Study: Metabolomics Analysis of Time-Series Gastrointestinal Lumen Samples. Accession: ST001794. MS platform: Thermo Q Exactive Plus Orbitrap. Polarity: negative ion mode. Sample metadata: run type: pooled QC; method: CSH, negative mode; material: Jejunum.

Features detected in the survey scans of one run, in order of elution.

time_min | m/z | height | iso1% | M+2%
12.08 | 141.0218 | 2.5e5 | - | -
12.08 | 213.1326 | 1.3e5 | - | -
12.08 | 1013.8237 | 2.4e5 | 76 | -
12.09 | 210.0585 | 2.9e5 | - | -
12.10 | 215.0671 | 1.1e5 | - | -
12.11 | 140.9848 | 3.1e5 | - | -
12.11 | 1075.8449 | 1.6e5 | - | -
12.12 | 1118.8922 | 1.5e5 | - | -
12.13 | 1073.8430 | 5.3e5 | 65 | -
12.13 | 379.2671 | 4.0e5 | - | -
12.13 | 927.9829 | 2.8e5 | 51 | -
12.13 | 213.0144 | 1.8e5 | - | -
12.13 | 391.4315 | 1.4e5 | - | -
12.14 | 368.2461 | 7.7e5 | - | -
12.14 | 231.9778 | 1.4e5 | - | -
12.16 | 212.9259 | 2.0e5 | - | -
12.16 | 211.2265 | 1.8e5 | - | -
12.16 | 578.4152 | 1.6e5 | - | -
12.16 | 245.9828 | 1.4e5 | - | -
12.16 | 287.1969 | 1.4e5 | - | -
12.16 | 158.1253 | 1.8e5 | - | -
12.16 | 215.0088 | 1.4e5 | - | -
12.17 | 140.9855 | 2.8e5 | - | -
12.17 | 366.9927 | 1.6e5 | - | -
12.17 | 304.2085 | 1.4e5 | - | -
12.18 | 135.0344 | 2.8e5 | - | -
12.18 | 141.0220 | 2.2e5 | - | -
12.20 | 1055.8695 | 3.6e5 | 90 | -
12.20 | 157.0105 | 1.4e5 | - | -
12.20 | 508.9840 | 1.1e5 | - | -
12.20 | 1115.8909 | 7.2e5 | 86 | 43
12.20 | 430.9677 | 1.9e5 | - | -
12.20 | 417.3040 | 1.9e5 | - | -
12.20 | 168.0288 | 1.5e5 | - | -
12.21 | 970.0287 | 2.3e5 | - | -
12.21 | 304.2127 | 1.5e5 | - | -
12.22 | 213.1322 | 1.1e5 | - | -
12.23 | 213.1353 | 1.5e5 | - | -
12.23 | 423.2752 | 1.3e5 | - | -
12.24 | 129.0906 | 4.3e5 | - | -
12.24 | 160.0965 | 2.0e5 | - | -
12.24 | 435.3312 | 1.7e5 | - | -
12.24 | 132.0551 | 1.5e5 | - | -
12.24 | 213.0143 | 1.4e5 | - | -
12.26 | 141.0094 | 2.2e5 | - | -
12.26 | 1012.0763 | 1.7e5 | - | -
12.26 | 157.1219 | 1.0e6 | - | -
12.27 | 212.0550 | 4.4e5 | - | -
12.27 | 141.0090 | 2.2e5 | - | -
12.27 | 140.1065 | 1.4e5 | - | -
12.27 | 198.0466 | 1.2e5 | - | -
12.28 | 274.1804 | 3.5e5 | - | -
12.28 | 273.1814 | 1.4e5 | - | -
12.29 | 141.0221 | 2.0e5 | - | -
12.29 | 441.2797 | 1.5e5 | - | -
12.29 | 137.0342 | 1.3e5 | - | -
12.30 | 1370.1318 | 1.9e5 | - | -
12.30 | 212.0994 | 1.8e5 | - | -
12.30 | 333.2622 | 2.9e5 | - | -
12.30 | 417.3211 | 2.9e5 | - | -
12.30 | 255.1528 | 2.5e5 | - | -
12.30 | 143.0698 | 2.4e5 | - | -
12.30 | 312.1711 | 2.1e5 | - | -
12.30 | 407.1864 | 1.8e5 | - | -
12.30 | 304.2088 | 1.6e5 | - | -
12.30 | 1328.0837 | 1.4e5 | 103 | -
12.30 | 435.3297 | 1.3e5 | - | -
12.30 | 1372.1323 | 1.3e5 | - | -
12.31 | 139.0055 | 1.0e6 | - | -
12.31 | 297.1521 | 3.9e5 | - | -
12.31 | 225.1096 | 3.1e5 | - | -
12.31 | 143.9899 | 2.0e5 | - | -
12.31 | 357.2825 | 1.9e5 | - | -
12.32 | 1054.1234 | 1.4e5 | - | -
12.33 | 171.1377 | 4.5e5 | - | -
12.33 | 352.2119 | 2.5e5 | - | -
12.33 | 141.0089 | 2.1e5 | - | -
12.33 | 273.9782 | 1.2e5 | - | -
12.34 | 172.0965 | 3.3e5 | - | -
12.34 | 137.0261 | 1.7e5 | - | -
12.35 | 119.9454 | 1.1e5 | - | -
12.36 | 265.9461 | 1.3e5 | - | -
12.36 | 215.0814 | 1.1e5 | - | -
12.37 | 241.2164 | 1.5e5 | - | -
12.37 | 349.0401 | 1.2e5 | - | -
12.38 | 1025.9616 | 9.1e5 | 83 | 33
12.38 | 186.1123 | 6.9e5 | - | -
12.38 | 287.1139 | 1.5e5 | - | -
12.38 | 389.2898 | 2.3e5 | - | -
12.38 | 269.2479 | 1.6e5 | - | -
12.38 | 185.1169 | 1.3e5 | - | -
12.38 | 273.9780 | 1.2e5 | - | -
12.40 | 212.1276 | 1.0e6 | - | -
12.40 | 184.0966 | 2.0e5 | - | -
12.40 | 141.0089 | 1.9e5 | - | -
12.40 | 463.0110 | 1.3e5 | - | -
12.41 | 311.1678 | 1.1e6 | - | -
12.41 | 325.1834 | 8.3e5 | 26 | -
12.41 | 409.2902 | 7.3e5 | - | -
12.41 | 126.0909 | 5.0e5 | - | -
12.41 | 337.2352 | 4.2e5 | - | -
12.41 | 238.9471 | 2.0e5 | - | -
12.41 | 196.0239 | 2.0e5 | - | -
12.41 | 137.0260 | 1.9e5 | - | -
12.41 | 221.1535 | 1.9e5 | - | -
12.41 | 292.1908 | 1.8e5 | - | -
12.41 | 232.1695 | 1.8e5 | - | -
12.41 | 354.2640 | 1.6e5 | - | -
12.41 | 233.1538 | 1.5e5 | - | -
12.41 | 365.2661 | 4.8e5 | - | -
12.41 | 121.0279 | 3.7e5 | - | -
12.41 | 372.2744 | 3.3e5 | - | -
12.41 | 339.1988 | 2.4e5 | - | -
12.41 | 141.0216 | 2.0e5 | - | -
12.41 | 482.3319 | 2.0e5 | - | -
12.41 | 328.1673 | 2.0e5 | - | -
12.41 | 1371.1338 | 1.9e5 | - | -
12.41 | 287.9683 | 1.8e5 | - | -
12.41 | 198.9743 | 1.7e5 | - | -
12.41 | 364.2251 | 1.5e5 | - | -
12.41 | 268.1158 | 1.5e5 | - | -
12.41 | 279.2320 | 1.5e5 | - | -
12.41 | 370.2583 | 1.5e5 | - | -
12.41 | 421.2982 | 1.4e5 | - | -
12.41 | 304.9949 | 1.4e5 | - | -
12.41 | 150.0004 | 1.4e5 | - | -
12.41 | 409.3051 | 1.3e5 | - | -
12.41 | 350.9619 | 1.1e5 | - | -
12.43 | 151.0386 | 1.9e5 | - | -
12.43 | 253.1051 | 1.1e5 | - | -
12.44 | 332.2352 | 1.4e5 | - | -
12.44 | 269.2115 | 1.1e5 | - | -
12.44 | 123.0106 | 2.7e5 | - | -
12.44 | 174.1121 | 1.9e5 | - | -
12.44 | 136.0151 | 1.3e5 | - | -
12.44 | 173.0805 | 1.2e5 | - | -
12.45 | 425.3375 | 1.6e5 | - | -
12.45 | 138.0181 | 1.4e5 | - | -
12.46 | 140.9846 | 2.5e5 | - | -
12.46 | 135.0344 | 2.1e5 | - | -
12.46 | 240.1597 | 1.6e5 | - | -
12.47 | 356.2797 | 4.1e5 | - | -
12.47 | 227.2007 | 2.9e5 | - | -
12.47 | 290.1753 | 2.5e5 | - | -
12.47 | 445.3526 | 1.7e5 | - | -
12.47 | 417.3044 | 1.6e5 | - | -
12.47 | 461.3656 | 1.5e5 | - | -
12.47 | 226.1437 | 1.4e5 | - | -
12.47 | 820.6410 | 1.4e5 | - | -
12.47 | 373.2776 | 1.3e5 | - | -
12.47 | 374.0131 | 1.2e5 | - | -
12.47 | 141.0089 | 2.2e5 | - | -
12.47 | 282.2511 | 1.9e5 | - | -
12.47 | 213.1325 | 1.3e5 | - | -
12.47 | 215.0814 | 1.2e5 | - | -
12.48 | 157.0855 | 4.1e5 | - | -
12.48 | 115.0749 | 1.6e5 | - | -
12.48 | 338.9363 | 1.5e5 | - | -
12.49 | 143.9899 | 2.6e5 | - | -
12.49 | 375.1778 | 2.1e5 | - | -
12.49 | 181.0526 | 1.8e5 | - | -
12.49 | 213.0210 | 1.6e5 | - | -
12.49 | 272.9390 | 1.3e5 | - | -
12.50 | 287.1859 | 1.0e5 | - | -
12.51 | 239.1257 | 1.6e5 | - | -
12.51 | 297.2426 | 1.4e5 | - | -
12.51 | 169.0857 | 1.4e5 | - | -
12.51 | 156.1015 | 1.3e5 | - | -
12.51 | 472.9561 | 1.2e5 | - | -
12.51 | 326.9177 | 1.1e5 | - | -
12.51 | 239.0888 | 1.1e5 | - | -
12.51 | 363.2558 | 1.1e5 | - | -
12.52 | 348.2301 | 1.9e5 | - | -
12.52 | 198.1122 | 1.2e5 | - | -
12.53 | 116.9709 | 6.6e5 | - | -
12.53 | 410.2929 | 2.0e5 | - | -
12.53 | 314.9873 | 1.3e5 | - | -
12.53 | 211.0945 | 1.3e5 | - | -
12.54 | 213.9251 | 6.5e5 | - | -
12.54 | 135.0344 | 2.5e5 | - | -
12.54 | 236.1043 | 1.7e5 | - | -
12.54 | 212.0484 | 1.6e5 | - | -
12.55 | 307.1129 | 1.2e5 | - | -
12.55 | 340.9331 | 1.1e5 | - | -
12.56 | 171.1013 | 5.8e5 | 8 | -
12.56 | 435.3306 | 1.9e5 | - | -
12.56 | 238.9471 | 1.9e5 | - | -
12.56 | 344.9785 | 1.6e5 | - | -
12.56 | 135.0437 | 1.3e5 | - | -
12.56 | 123.0072 | 1.3e5 | - | -
12.56 | 304.2077 | 1.2e5 | - | -
12.56 | 212.9314 | 1.1e5 | - | -
12.56 | 158.0810 | 1.1e5 | - | -
12.57 | 131.0698 | 1.7e5 | - | -
12.57 | 242.1751 | 1.2e5 | - | -
12.58 | 282.9749 | 1.8e5 | - | -
12.58 | 324.0182 | 1.6e5 | - | -
12.59 | 211.2260 | 2.4e5 | - | -
12.59 | 322.9662 | 1.3e5 | - | -
12.60 | 263.9491 | 3.5e5 | - | -
12.60 | 118.9680 | 3.2e5 | - | -
12.60 | 129.0542 | 2.2e5 | - | -
12.60 | 141.0474 | 2.1e5 | - | -
12.60 | 411.2868 | 2.4e5 | - | -
12.60 | 197.0783 | 1.3e5 | - | -
12.60 | 320.9701 | 1.3e5 | - | -
12.60 | 547.4205 | 1.2e5 | - | -
12.62 | 350.9621 | 1.3e5 | - | -
12.62 | 213.1326 | 1.2e5 | - | -
12.63 | 212.0204 | 8.3e5 | - | -
12.63 | 435.3405 | 2.9e5 | - | -
12.63 | 203.0314 | 1.4e5 | - | -
12.63 | 362.9808 | 5.3e5 | - | -
12.63 | 280.9777 | 4.4e5 | - | -
12.63 | 241.1054 | 2.2e5 | - | -
12.64 | 118.0283 | 3.0e5 | - | -
12.64 | 187.0963 | 1.3e5 | - | -
12.65 | 324.9209 | 1.5e5 | - | -
12.66 | 121.0279 | 3.8e5 | - | -
12.66 | 369.9962 | 2.4e5 | - | -
12.66 | 137.0260 | 2.0e5 | - | -
12.66 | 240.9775 | 1.9e5 | - | -
12.66 | 370.0327 | 1.6e5 | - | -
12.66 | 226.1438 | 1.5e5 | - | -
12.66 | 406.9236 | 1.2e5 | - | -
12.67 | 212.0148 | 1.0e6 | - | -
12.67 | 126.0909 | 4.0e5 | - | -
12.67 | 348.9650 | 3.8e5 | - | -
12.67 | 266.9623 | 2.0e5 | - | -
12.67 | 416.9526 | 2.0e5 | - | -
12.67 | 364.9776 | 1.9e5 | - | -
12.67 | 198.0467 | 1.4e5 | - | -
12.67 | 402.9370 | 1.3e5 | - | -
12.67 | 322.0213 | 4.5e5 | - | -
12.67 | 270.9418 | 3.3e5 | - | -
12.67 | 136.9897 | 2.8e5 | - | -
12.67 | 334.9495 | 2.7e5 | - | -
12.67 | 134.0457 | 2.6e5 | - | -
12.67 | 286.0354 | 1.9e5 | - | -
12.67 | 300.1256 | 1.5e5 | - | -
12.68 | 346.0656 | 7.1e5 | - | -
12.68 | 145.0855 | 4.3e5 | - | -
12.68 | 173.1169 | 3.7e5 | - | -
12.68 | 220.0191 | 2.5e5 | - | -
12.68 | 183.0318 | 1.9e5 | - | -
12.68 | 341.1266 | 1.7e5 | - | -
12.68 | 227.0888 | 1.4e5 | - | -
12.68 | 175.0962 | 1.4e5 | - | -
12.69 | 286.1108 | 8.1e5 | - | -
12.69 | 226.0896 | 6.2e5 | - | -
12.69 | 215.0035 | 4.4e5 | - | -
12.69 | 272.0953 | 3.9e5 | - | -
12.69 | 185.0457 | 2.0e5 | - | -
12.69 | 297.9970 | 1.9e5 | - | -
12.69 | 273.9781 | 1.8e5 | - | -
12.70 | 426.9810 | 8.6e5 | - | -
12.70 | 344.9781 | 7.8e5 | - | -
12.70 | 230.0480 | 7.7e5 | - | -
12.70 | 155.0003 | 5.3e5 | - | -
12.70 | 176.9589 | 5.2e5 | - | -
12.70 | 262.9755 | 4.7e5 | - | -
12.70 | 142.9946 | 4.0e5 | - | -
12.70 | 312.0127 | 3.7e5 | - | -
12.70 | 171.0261 | 3.5e5 | - | -
12.70 | 430.9678 | 3.1e5 | - | -
12.70 | 494.9686 | 2.7e5 | - | -
12.70 | 332.0502 | 2.5e5 | - | -
12.70 | 412.9655 | 2.3e5 | - | -
12.70 | 239.0139 | 2.0e5 | - | -
12.70 | 319.0016 | 1.9e5 | - | -
12.70 | 226.0535 | 1.6e5 | - | -
12.70 | 266.0460 | 1.6e5 | - | -
12.70 | 508.9846 | 1.0e6 | - | -
12.70 | 590.9874 | 9.3e5 | - | -
12.70 | 316.1032 | 8.8e5 | 10 | -
12.70 | 446.0271 | 6.5e5 | 10 | -
12.70 | 321.0170 | 6.0e5 | - | -
12.70 | 444.9835 | 5.3e5 | - | -
12.70 | 403.0199 | 5.3e5 | - | -
12.70 | 294.9861 | 5.2e5 | - | -
12.70 | 448.9956 | 3.7e5 | - | -
12.70 | 428.0684 | 3.7e5 | - | -
12.70 | 154.9947 | 3.6e5 | - | -
12.70 | 194.9875 | 3.6e5 | - | -
12.70 | 202.9862 | 3.2e5 | - | -
12.70 | 366.9925 | 2.5e5 | - | -
12.70 | 125.0416 | 2.4e5 | - | -
12.70 | 482.9828 | 2.4e5 | - | -
12.70 | 471.0074 | 1.9e5 | - | -
12.70 | 258.0791 | 1.4e5 | - | -
12.70 | 307.0016 | 1.3e5 | - | -
12.70 | 284.9896 | 1.3e5 | - | -
12.71 | 545.0145 | 1.0e6 | - | -
12.71 | 579.0036 | 9.3e5 | - | -
12.71 | 317.9756 | 9.1e5 | - | -
12.71 | 577.0079 | 9.0e5 | - | -
12.71 | 495.0050 | 8.5e5 | - | -
12.71 | 574.9920 | 8.3e5 | - | -
12.71 | 497.0006 | 6.5e5 | - | -
12.71 | 480.9847 | 6.3e5 | - | -
12.71 | 661.0067 | 6.3e5 | - | -
12.71 | 398.9809 | 5.9e5 | - | -
12.71 | 562.9887 | 5.7e5 | - | -
12.71 | 743.0108 | 5.4e5 | - | -
12.71 | 116.9270 | 5.2e5 | - | -
12.71 | 825.0142 | 5.1e5 | - | -
12.71 | 564.9865 | 4.3e5 | - | -
12.71 | 642.9801 | 4.0e5 | - | -
12.71 | 644.9919 | 3.7e5 | - | -
12.71 | 218.0054 | 3.3e5 | - | -
12.71 | 399.9789 | 3.2e5 | - | -
12.71 | 351.0826 | 3.2e5 | - | -
12.71 | 581.0416 | 2.3e5 | - | -
12.72 | 330.9990 | 8.1e5 | - | -
12.72 | 263.0118 | 7.7e5 | - | -
12.72 | 236.9703 | 7.7e5 | - | -
12.72 | 214.0805 | 7.6e5 | - | -
12.72 | 410.9863 | 6.2e5 | - | -
12.72 | 316.9774 | 5.6e5 | - | -
12.72 | 256.0823 | 4.5e5 | - | -
12.72 | 492.9893 | 4.4e5 | - | -
12.72 | 347.0102 | 3.7e5 | - | -
12.72 | 560.9763 | 3.5e5 | - | -
12.72 | 142.0219 | 2.0e5 | - | -
12.72 | 298.1291 | 1.0e6 | 10 | -
12.72 | 115.9192 | 9.5e5 | - | -
12.72 | 269.0875 | 4.2e5 | - | -
12.72 | 114.9347 | 4.1e5 | - | -
12.72 | 181.0081 | 3.6e5 | - | -
12.72 | 429.0130 | 3.4e5 | - | -
12.72 | 345.0510 | 3.0e5 | - | -
12.72 | 240.1051 | 2.8e5 | - | -
12.72 | 478.9737 | 2.6e5 | - | -
12.72 | 391.2728 | 1.2e5 | - | -
12.73 | 156.9796 | 7.7e5 | - | -
12.73 | 344.1345 | 4.3e5 | - | -
12.73 | 116.9330 | 2.4e5 | - | -
12.73 | 262.0201 | 2.4e5 | - | -
12.74 | 186.0381 | 2.2e5 | - | -
12.74 | 123.9006 | 2.0e5 | - | -
12.74 | 331.2665 | 1.1e5 | - | -
12.75 | 135.0344 | 1.9e5 | - | -
12.77 | 264.0157 | 1.4e5 | - | -
12.77 | 159.9850 | 1.1e5 | - | -
12.77 | 146.9645 | 7.0e5 | - | -
12.78 | 198.8960 | 1.8e5 | - | -
12.79 | 114.9347 | 2.9e5 | - | -
12.80 | 220.9911 | 1.4e5 | - | -
12.80 | 243.9525 | 1.2e5 | - | -
12.82 | 157.9693 | 2.2e5 | - | -
12.83 | 212.0155 | 1.1e6 | 11 | -
12.83 | 114.9347 | 2.3e5 | - | -
12.85 | 137.0261 | 1.7e5 | - | -
12.85 | 139.0217 | 1.1e5 | - | -
12.86 | 212.1336 | 8.0e5 | - | -
12.88 | 141.0472 | 1.2e5 | - | -
12.90 | 196.9005 | 1.6e5 | - | -
12.91 | 114.9347 | 2.0e5 | - | -
12.93 | 122.9680 | 2.0e5 | - | -
